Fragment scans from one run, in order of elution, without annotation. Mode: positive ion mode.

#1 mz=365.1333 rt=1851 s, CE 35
{143.996, 2}
{170.014, 2}
{200.990, 1}
{202.048, 1}
{203.114, 6}
{205.079, 2}
{229.117, 42}
{230.127, 9}
{238.155, 2}
{241.908, 2}
{245.031, 1}
{247.031, 100}
{256.106, 11}
{270.241, 5}
{271.138, 5}
{274.172, 7}
{275.003, 6}
{276.109, 2}
{283.174, 2}
{292.100, 32}
{301.220, 3}
{305.109, 3}
{311.177, 3}
{319.295, 4}
{329.160, 28}
{330.146, 4}
{347.120, 63}
{348.235, 10}

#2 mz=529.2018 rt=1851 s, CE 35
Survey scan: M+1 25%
{230.176, 5}
{258.179, 2}
{259.222, 2}
{276.303, 1}
{321.164, 1}
{331.110, 2}
{332.194, 2}
{338.259, 1}
{349.165, 4}
{350.178, 9}
{367.247, 6}
{368.169, 15}
{385.304, 2}
{392.298, 2}
{483.438, 1}
{485.592, 1}
{487.726, 4}
{494.137, 13}
{494.765, 2}
{495.478, 2}
{504.674, 1}
{512.147, 100}
{513.372, 1}
{521.030, 1}

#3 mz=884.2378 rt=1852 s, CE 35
{838.800, 6}
{841.909, 6}
{851.546, 16}
{852.927, 6}
{853.832, 11}
{854.919, 5}
{856.371, 15}
{858.077, 40}
{858.990, 20}
{859.917, 10}
{861.120, 7}
{862.332, 45}
{864.188, 41}
{865.068, 16}
{866.555, 96}
{867.523, 24}
{869.106, 100}
{869.964, 15}
{871.381, 90}
{872.043, 17}

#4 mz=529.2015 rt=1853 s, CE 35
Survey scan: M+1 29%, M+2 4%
{156.946, 1}
{182.937, 1}
{230.045, 5}
{247.041, 1}
{248.109, 3}
{348.841, 2}
{350.188, 7}
{368.276, 5}
{388.942, 1}
{443.078, 1}
{476.107, 1}
{493.992, 3}
{494.596, 4}
{495.379, 1}
{511.499, 10}
{512.187, 100}
{513.139, 1}
{521.554, 2}

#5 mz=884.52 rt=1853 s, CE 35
{843.797, 10}
{846.336, 6}
{853.139, 10}
{857.280, 22}
{857.919, 9}
{859.201, 7}
{862.529, 10}
{864.060, 14}
{864.875, 26}
{865.750, 9}
{866.443, 63}
{867.363, 37}
{868.914, 100}
{869.915, 19}
{871.625, 64}

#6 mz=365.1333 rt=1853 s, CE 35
{144.024, 4}
{188.228, 2}
{203.145, 13}
{220.124, 2}
{229.073, 32}
{230.143, 7}
{245.197, 4}
{247.076, 100}
{253.872, 2}
{256.105, 12}
{269.088, 3}
{270.155, 2}
{271.116, 6}
{274.199, 8}
{275.104, 8}
{276.145, 4}
{283.061, 3}
{292.235, 37}
{301.227, 4}
{305.131, 5}
{311.164, 7}
{319.357, 2}
{329.189, 25}
{330.245, 7}
{346.324, 8}
{347.184, 65}
{348.261, 10}
{355.650, 3}

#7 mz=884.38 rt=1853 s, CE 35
{848.510, 22}
{849.185, 16}
{851.184, 13}
{852.168, 18}
{859.656, 18}
{861.803, 53}
{864.531, 23}
{865.909, 59}
{866.532, 100}
{867.506, 32}
{868.967, 98}
{870.069, 19}
{871.517, 72}
{874.289, 19}

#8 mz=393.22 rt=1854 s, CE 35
{231.169, 4}
{309.191, 39}
{339.297, 1}
{347.067, 1}
{357.280, 59}
{365.985, 1}
{375.231, 100}
{383.939, 4}

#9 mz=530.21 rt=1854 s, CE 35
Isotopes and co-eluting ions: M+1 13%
{205.014, 4}
{205.962, 1}
{229.080, 4}
{230.136, 7}
{247.032, 2}
{272.172, 2}
{331.363, 1}
{332.157, 1}
{349.001, 2}
{350.216, 8}
{367.180, 7}
{368.233, 12}
{404.201, 2}
{434.206, 2}
{456.309, 1}
{475.415, 1}
{476.417, 2}
{494.253, 9}
{502.899, 2}
{512.179, 100}
{513.278, 2}
{516.737, 3}
{520.782, 3}

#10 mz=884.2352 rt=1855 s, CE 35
{814.554, 4}
{832.014, 4}
{841.477, 13}
{845.885, 7}
{850.953, 18}
{851.630, 3}
{852.591, 3}
{853.485, 6}
{854.128, 11}
{855.325, 5}
{856.940, 25}
{858.049, 5}
{859.137, 34}
{860.283, 3}
{861.376, 10}
{862.188, 23}
{863.209, 3}
{864.237, 42}
{864.957, 11}
{865.955, 13}
{866.671, 48}
{867.503, 11}
{869.006, 100}
{869.948, 29}
{871.651, 48}

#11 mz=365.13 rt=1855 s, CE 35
{143.981, 6}
{154.148, 2}
{185.057, 2}
{202.073, 3}
{203.098, 6}
{229.121, 44}
{230.146, 11}
{231.158, 2}
{247.147, 100}
{254.240, 5}
{256.159, 12}
{270.056, 4}
{271.078, 7}
{274.134, 15}
{275.181, 7}
{276.147, 5}
{287.024, 2}
{292.071, 42}
{293.068, 3}
{301.179, 1}
{305.137, 2}
{311.182, 8}
{312.207, 2}
{319.146, 4}
{329.122, 29}
{330.137, 8}
{347.097, 76}
{348.214, 5}

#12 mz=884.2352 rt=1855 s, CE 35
{758.596, 3}
{845.940, 3}
{847.108, 4}
{847.738, 4}
{851.190, 5}
{853.155, 12}
{854.488, 4}
{857.174, 11}
{858.741, 6}
{861.309, 9}
{862.230, 18}
{864.138, 53}
{865.286, 7}
{866.619, 44}
{867.624, 11}
{869.154, 100}
{870.040, 16}
{871.657, 27}

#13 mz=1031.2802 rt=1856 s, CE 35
{972.031, 100}
{993.925, 79}
{996.911, 29}
{998.864, 55}
{1004.349, 85}
{1008.086, 39}
{1011.858, 36}
{1013.686, 100}
{1014.693, 62}
{1016.985, 47}

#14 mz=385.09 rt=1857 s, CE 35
{173.105, 2}
{198.039, 1}
{223.156, 1}
{234.821, 3}
{240.943, 2}
{246.988, 1}
{258.905, 12}
{264.889, 9}
{276.997, 28}
{283.177, 1}
{295.038, 60}
{301.116, 5}
{304.234, 2}
{306.838, 6}
{313.067, 3}
{318.985, 2}
{325.074, 57}
{331.120, 2}
{337.062, 4}
{339.150, 2}
{349.094, 35}
{355.161, 2}
{366.954, 100}
{367.815, 2}
{375.851, 2}

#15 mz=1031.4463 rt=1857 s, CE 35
{971.555, 8}
{975.419, 7}
{978.761, 7}
{981.460, 13}
{986.833, 8}
{989.664, 14}
{990.541, 6}
{992.081, 10}
{993.641, 7}
{994.722, 18}
{995.522, 8}
{998.821, 19}
{999.591, 19}
{1001.686, 7}
{1002.593, 18}
{1004.649, 31}
{1005.631, 30}
{1007.643, 27}
{1008.540, 48}
{1009.656, 10}
{1011.649, 22}
{1013.643, 100}
{1014.634, 45}
{1016.640, 76}
{1018.081, 6}

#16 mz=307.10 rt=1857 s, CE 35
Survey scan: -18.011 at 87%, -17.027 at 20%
{126.876, 2}
{130.053, 2}
{142.021, 3}
{144.981, 10}
{163.000, 3}
{171.173, 2}
{177.054, 2}
{183.102, 2}
{199.000, 3}
{200.159, 2}
{200.965, 2}
{211.141, 4}
{217.056, 3}
{228.984, 3}
{235.111, 4}
{240.956, 4}
{242.860, 8}
{247.072, 7}
{252.882, 11}
{258.927, 3}
{261.145, 22}
{263.130, 2}
{271.010, 29}
{277.169, 2}
{279.210, 2}
{288.891, 100}
{290.023, 10}
{298.922, 2}

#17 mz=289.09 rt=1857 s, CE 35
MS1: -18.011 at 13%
{126.843, 29}
{163.103, 4}
{168.847, 3}
{171.113, 10}
{189.900, 3}
{193.154, 4}
{199.073, 4}
{205.070, 3}
{210.788, 2}
{217.260, 5}
{219.051, 2}
{222.058, 2}
{222.941, 4}
{225.063, 4}
{229.194, 6}
{235.029, 7}
{243.033, 8}
{244.149, 29}
{245.228, 37}
{246.218, 8}
{252.991, 28}
{256.892, 4}
{261.217, 5}
{270.182, 22}
{271.148, 100}
{272.057, 4}
{279.982, 36}
{280.744, 4}

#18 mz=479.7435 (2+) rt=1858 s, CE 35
{317.106, 2}
{318.193, 2}
{356.820, 2}
{389.646, 5}
{390.464, 1}
{398.705, 5}
{399.350, 2}
{413.718, 1}
{426.224, 1}
{428.666, 1}
{434.744, 3}
{437.753, 24}
{443.563, 18}
{444.222, 3}
{452.736, 100}
{453.504, 3}
{461.670, 94}
{462.340, 8}
{467.933, 2}
{470.711, 34}
{733.415, 1}

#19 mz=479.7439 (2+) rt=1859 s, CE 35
{300.294, 1}
{380.705, 1}
{389.628, 4}
{397.799, 1}
{398.732, 4}
{425.317, 1}
{426.235, 1}
{428.865, 2}
{437.772, 25}
{443.579, 17}
{444.265, 6}
{452.743, 100}
{453.965, 3}
{461.739, 94}
{463.056, 1}
{466.842, 1}
{470.029, 2}
{470.732, 20}
{700.543, 2}
{787.467, 1}
{796.577, 1}

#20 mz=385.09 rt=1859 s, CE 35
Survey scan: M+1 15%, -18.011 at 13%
{222.981, 2}
{258.874, 7}
{264.843, 3}
{276.953, 30}
{286.208, 1}
{294.981, 52}
{301.116, 1}
{302.101, 1}
{307.012, 3}
{312.970, 2}
{321.907, 1}
{323.009, 1}
{324.982, 42}
{331.099, 3}
{332.026, 1}
{336.904, 2}
{339.118, 2}
{341.215, 2}
{349.093, 30}
{355.268, 4}
{360.292, 2}
{362.691, 1}
{367.006, 100}
{367.713, 2}
{373.055, 2}
{375.791, 5}

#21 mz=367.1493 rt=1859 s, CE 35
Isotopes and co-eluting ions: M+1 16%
{188.025, 4}
{205.134, 13}
{229.155, 6}
{247.036, 3}
{259.225, 1}
{271.175, 3}
{277.152, 2}
{331.158, 11}
{332.092, 1}
{349.166, 100}
{350.176, 4}
{357.855, 2}

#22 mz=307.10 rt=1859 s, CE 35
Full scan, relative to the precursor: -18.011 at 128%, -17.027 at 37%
{126.953, 2}
{128.153, 2}
{144.995, 25}
{163.995, 2}
{169.144, 3}
{177.095, 2}
{180.950, 5}
{187.138, 2}
{205.920, 3}
{211.101, 4}
{222.936, 8}
{225.234, 4}
{229.029, 7}
{235.150, 3}
{237.125, 4}
{240.900, 7}
{243.013, 11}
{245.089, 4}
{247.143, 3}
{249.135, 3}
{253.185, 4}
{258.974, 5}
{260.979, 26}
{263.088, 5}
{271.057, 19}
{279.259, 3}
{288.984, 100}
{290.112, 12}

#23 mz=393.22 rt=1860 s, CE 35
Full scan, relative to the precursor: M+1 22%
{231.046, 3}
{303.081, 1}
{309.158, 32}
{338.944, 1}
{357.272, 56}
{374.678, 4}
{375.295, 100}
{384.066, 2}

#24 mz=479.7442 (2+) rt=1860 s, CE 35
{318.256, 2}
{325.210, 1}
{380.714, 2}
{398.749, 4}
{425.241, 1}
{428.844, 3}
{434.857, 2}
{437.781, 25}
{443.176, 3}
{443.862, 18}
{452.755, 100}
{461.690, 82}
{462.361, 6}
{470.823, 19}
{700.315, 1}
{736.627, 1}

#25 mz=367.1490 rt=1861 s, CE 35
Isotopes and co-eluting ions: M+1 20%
{188.133, 4}
{205.129, 10}
{229.164, 6}
{247.115, 2}
{259.239, 1}
{271.099, 4}
{277.160, 2}
{313.292, 2}
{331.178, 11}
{332.192, 1}
{349.155, 100}
{350.296, 5}
{357.763, 3}

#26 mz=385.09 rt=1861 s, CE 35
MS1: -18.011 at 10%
{212.993, 2}
{239.012, 1}
{258.927, 10}
{264.857, 1}
{277.026, 35}
{292.705, 1}
{295.090, 56}
{295.953, 2}
{300.987, 6}
{306.933, 3}
{325.047, 53}
{331.168, 2}
{337.029, 8}
{339.348, 4}
{349.029, 47}
{349.713, 3}
{356.655, 1}
{367.065, 100}
{375.931, 5}
{379.107, 1}

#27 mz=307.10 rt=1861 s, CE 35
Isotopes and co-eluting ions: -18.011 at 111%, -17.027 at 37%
{145.015, 15}
{150.934, 3}
{163.014, 2}
{168.179, 6}
{169.075, 3}
{179.104, 3}
{179.939, 2}
{185.836, 3}
{186.780, 8}
{200.068, 4}
{201.070, 2}
{208.217, 2}
{211.009, 4}
{222.244, 2}
{222.962, 4}
{228.990, 5}
{235.009, 5}
{241.065, 16}
{243.036, 14}
{247.172, 4}
{253.163, 3}
{261.051, 33}
{271.011, 29}
{279.213, 2}
{289.148, 100}
{290.248, 9}
{298.026, 4}
{299.122, 2}

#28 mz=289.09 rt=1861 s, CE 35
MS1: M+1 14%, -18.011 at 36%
{126.958, 44}
{145.052, 5}
{153.182, 4}
{169.081, 7}
{181.062, 5}
{183.202, 4}
{193.184, 3}
{199.156, 18}
{200.179, 10}
{208.056, 8}
{210.887, 9}
{216.957, 3}
{219.187, 3}
{223.060, 11}
{227.083, 4}
{229.261, 6}
{235.188, 4}
{240.999, 5}
{243.053, 9}
{244.227, 10}
{245.166, 23}
{246.254, 6}
{253.053, 26}
{259.095, 6}
{261.094, 7}
{271.159, 100}
{272.151, 5}
{280.007, 41}

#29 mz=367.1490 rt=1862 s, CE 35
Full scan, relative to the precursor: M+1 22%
{188.198, 2}
{205.122, 12}
{229.211, 6}
{247.087, 2}
{271.191, 5}
{331.224, 11}
{332.248, 2}
{349.140, 100}
{350.288, 4}

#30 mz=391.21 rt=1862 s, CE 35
{148.977, 10}
{166.964, 4}
{278.967, 9}
{301.327, 3}
{307.162, 4}
{331.378, 1}
{355.186, 89}
{373.266, 100}
{374.403, 1}
{381.968, 3}

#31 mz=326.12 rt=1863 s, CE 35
{105.022, 3}
{122.020, 15}
{127.122, 2}
{144.856, 1}
{163.104, 5}
{175.891, 2}
{178.147, 2}
{200.151, 3}
{211.133, 32}
{212.048, 2}
{213.265, 14}
{217.209, 2}
{224.134, 2}
{230.080, 1}
{233.024, 5}
{235.983, 6}
{240.127, 3}
{259.792, 11}
{268.180, 21}
{269.246, 100}
{270.294, 16}
{272.053, 14}
{280.159, 5}
{289.890, 61}
{291.148, 7}
{308.170, 31}
{316.987, 6}
{317.734, 3}

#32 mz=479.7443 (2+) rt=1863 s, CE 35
{205.121, 2}
{247.074, 1}
{265.205, 1}
{300.523, 3}
{301.170, 3}
{325.001, 2}
{396.253, 2}
{398.873, 6}
{428.987, 2}
{434.812, 1}
{437.806, 24}
{438.461, 7}
{443.988, 11}
{452.899, 100}
{461.730, 62}
{462.342, 25}
{470.735, 23}
{471.372, 4}
{700.419, 1}

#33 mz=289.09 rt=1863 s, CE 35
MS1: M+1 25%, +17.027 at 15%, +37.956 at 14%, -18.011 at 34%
{126.925, 36}
{135.082, 4}
{145.014, 6}
{163.013, 7}
{169.171, 10}
{171.889, 3}
{199.170, 4}
{199.920, 4}
{200.827, 3}
{203.232, 3}
{208.072, 20}
{211.129, 14}
{223.215, 7}
{229.138, 8}
{235.065, 10}
{240.963, 6}
{243.141, 17}
{244.063, 6}
{245.094, 4}
{246.227, 8}
{253.094, 15}
{259.285, 2}
{262.937, 3}
{271.121, 100}
{272.316, 8}
{280.055, 39}
{280.739, 2}
{283.199, 4}

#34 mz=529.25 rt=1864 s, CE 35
{205.079, 2}
{229.073, 7}
{247.157, 1}
{331.281, 5}
{349.257, 7}
{367.197, 6}
{391.278, 2}
{493.275, 6}
{511.232, 100}

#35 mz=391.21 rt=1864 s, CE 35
{149.082, 14}
{166.873, 12}
{182.801, 1}
{229.242, 2}
{270.273, 1}
{279.169, 7}
{307.326, 5}
{355.195, 72}
{362.321, 2}
{364.241, 3}
{373.332, 100}
{374.104, 1}
{382.012, 2}

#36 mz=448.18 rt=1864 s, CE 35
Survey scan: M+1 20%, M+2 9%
{130.067, 3}
{172.095, 2}
{232.107, 11}
{250.067, 32}
{260.319, 3}
{264.146, 2}
{268.144, 61}
{269.126, 2}
{286.241, 8}
{298.121, 2}
{310.337, 2}
{313.120, 1}
{315.239, 1}
{316.263, 1}
{321.949, 1}
{335.227, 1}
{358.013, 3}
{364.320, 1}
{389.165, 2}
{406.046, 2}
{412.367, 11}
{416.877, 3}
{424.365, 3}
{430.145, 100}
{431.011, 3}
{436.009, 3}
{438.789, 11}
{439.451, 2}

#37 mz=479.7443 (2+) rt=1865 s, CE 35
{158.947, 1}
{187.218, 1}
{205.112, 7}
{229.083, 2}
{247.172, 3}
{252.122, 2}
{264.918, 5}
{300.770, 9}
{324.739, 4}
{357.110, 2}
{396.308, 2}
{398.984, 7}
{426.552, 2}
{428.780, 2}
{437.746, 24}
{438.374, 5}
{443.829, 13}
{444.529, 5}
{452.715, 85}
{453.334, 35}
{461.919, 100}
{467.440, 1}
{470.733, 43}
{471.381, 10}
{473.313, 1}
{535.831, 2}
{787.397, 2}

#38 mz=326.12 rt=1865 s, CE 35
{109.994, 4}
{122.056, 99}
{163.093, 7}
{170.967, 5}
{183.034, 3}
{211.007, 37}
{213.166, 11}
{223.097, 4}
{234.135, 3}
{244.239, 15}
{247.954, 8}
{250.758, 14}
{252.768, 13}
{259.958, 3}
{261.308, 11}
{263.884, 7}
{268.166, 21}
{269.204, 100}
{270.288, 59}
{272.154, 14}
{280.090, 13}
{289.121, 19}
{289.860, 65}
{298.071, 10}
{308.168, 59}
{317.381, 21}

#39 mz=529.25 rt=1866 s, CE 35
{229.166, 11}
{313.163, 1}
{331.148, 5}
{349.177, 10}
{367.137, 5}
{482.042, 2}
{493.042, 2}
{511.266, 100}
{520.835, 2}

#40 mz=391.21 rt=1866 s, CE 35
{149.024, 11}
{166.883, 4}
{229.160, 2}
{259.733, 2}
{260.742, 2}
{279.000, 9}
{301.206, 2}
{355.213, 100}
{373.174, 92}
{374.281, 2}

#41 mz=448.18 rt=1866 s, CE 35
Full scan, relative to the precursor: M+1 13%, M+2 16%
{144.130, 4}
{202.002, 2}
{220.278, 3}
{232.039, 13}
{245.146, 2}
{250.125, 52}
{268.085, 95}
{286.255, 16}
{287.188, 2}
{313.076, 3}
{314.883, 2}
{325.212, 2}
{327.102, 2}
{357.913, 13}
{364.332, 4}
{375.185, 2}
{375.986, 2}
{382.084, 2}
{385.288, 2}
{394.121, 7}
{412.123, 22}
{415.104, 3}
{416.982, 2}
{429.521, 18}
{430.180, 100}
{430.922, 7}
{436.233, 6}
{438.793, 11}

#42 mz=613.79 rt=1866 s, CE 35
{283.041, 9}
{331.118, 11}
{374.280, 9}
{378.971, 18}
{428.454, 9}
{433.288, 33}
{450.233, 10}
{451.286, 53}
{469.540, 16}
{470.341, 16}
{479.200, 13}
{500.591, 9}
{520.987, 14}
{523.325, 21}
{527.102, 11}
{533.743, 10}
{559.406, 55}
{567.775, 22}
{572.247, 12}
{574.460, 13}
{577.206, 35}
{581.503, 14}
{582.546, 19}
{583.439, 17}
{584.084, 18}
{595.366, 100}
{596.273, 78}
{604.341, 25}

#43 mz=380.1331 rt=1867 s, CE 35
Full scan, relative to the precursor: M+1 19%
{236.135, 21}
{282.247, 3}
{290.039, 5}
{302.077, 1}
{320.015, 2}
{344.376, 1}
{362.216, 100}
{370.662, 1}

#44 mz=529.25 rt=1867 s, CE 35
{205.045, 3}
{229.204, 9}
{247.110, 1}
{271.004, 2}
{331.281, 9}
{349.298, 10}
{367.208, 14}
{380.366, 1}
{438.724, 1}
{445.070, 1}
{475.457, 1}
{480.192, 3}
{493.335, 5}
{508.366, 1}
{511.189, 100}
{512.441, 2}

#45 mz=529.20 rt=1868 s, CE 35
{205.097, 2}
{229.209, 7}
{246.931, 1}
{271.284, 2}
{331.056, 4}
{349.215, 12}
{367.077, 7}
{438.857, 1}
{475.167, 1}
{493.310, 10}
{502.208, 1}
{511.211, 100}

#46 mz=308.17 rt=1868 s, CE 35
{146.053, 3}
{272.262, 5}
{290.138, 100}

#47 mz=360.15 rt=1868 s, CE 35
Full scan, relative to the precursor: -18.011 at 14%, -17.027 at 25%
{104.978, 1}
{121.862, 5}
{126.877, 1}
{162.030, 1}
{162.939, 1}
{229.199, 1}
{234.104, 7}
{239.157, 43}
{259.017, 3}
{260.228, 1}
{269.783, 8}
{270.973, 1}
{276.846, 1}
{288.870, 6}
{300.232, 2}
{311.689, 1}
{312.301, 3}
{314.058, 1}
{316.266, 1}
{324.972, 100}
{330.192, 4}
{331.674, 3}
{332.352, 9}
{342.138, 45}
{342.965, 6}
{348.365, 4}

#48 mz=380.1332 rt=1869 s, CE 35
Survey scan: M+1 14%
{236.128, 20}
{282.318, 2}
{290.166, 1}
{320.218, 2}
{362.120, 100}

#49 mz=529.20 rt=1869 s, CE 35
{229.159, 3}
{247.182, 4}
{254.221, 2}
{270.747, 3}
{276.235, 1}
{331.185, 6}
{348.038, 1}
{349.244, 7}
{367.235, 16}
{391.136, 1}
{409.254, 1}
{486.886, 1}
{487.818, 1}
{493.297, 5}
{511.185, 100}
{512.168, 3}
{519.871, 1}

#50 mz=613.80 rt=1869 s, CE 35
{213.095, 15}
{290.051, 9}
{310.244, 17}
{363.202, 24}
{368.352, 18}
{403.227, 8}
{410.111, 20}
{424.204, 37}
{428.236, 11}
{432.169, 33}
{433.189, 9}
{451.001, 33}
{457.089, 14}
{476.425, 12}
{481.554, 20}
{505.612, 13}
{513.849, 21}
{547.068, 8}
{548.268, 16}
{550.221, 12}
{559.278, 54}
{577.407, 52}
{578.381, 20}
{586.399, 9}
{593.392, 45}
{594.729, 9}
{595.392, 100}
{596.407, 99}

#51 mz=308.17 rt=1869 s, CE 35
{146.013, 4}
{233.117, 2}
{262.044, 1}
{272.261, 5}
{285.773, 1}
{290.232, 100}

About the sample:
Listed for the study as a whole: food metagenome, blank sample
Mass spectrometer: LTQ-FT (Thermo Fisher Scientific)
Sample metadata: organism: food metagenome; food: Honey
Project: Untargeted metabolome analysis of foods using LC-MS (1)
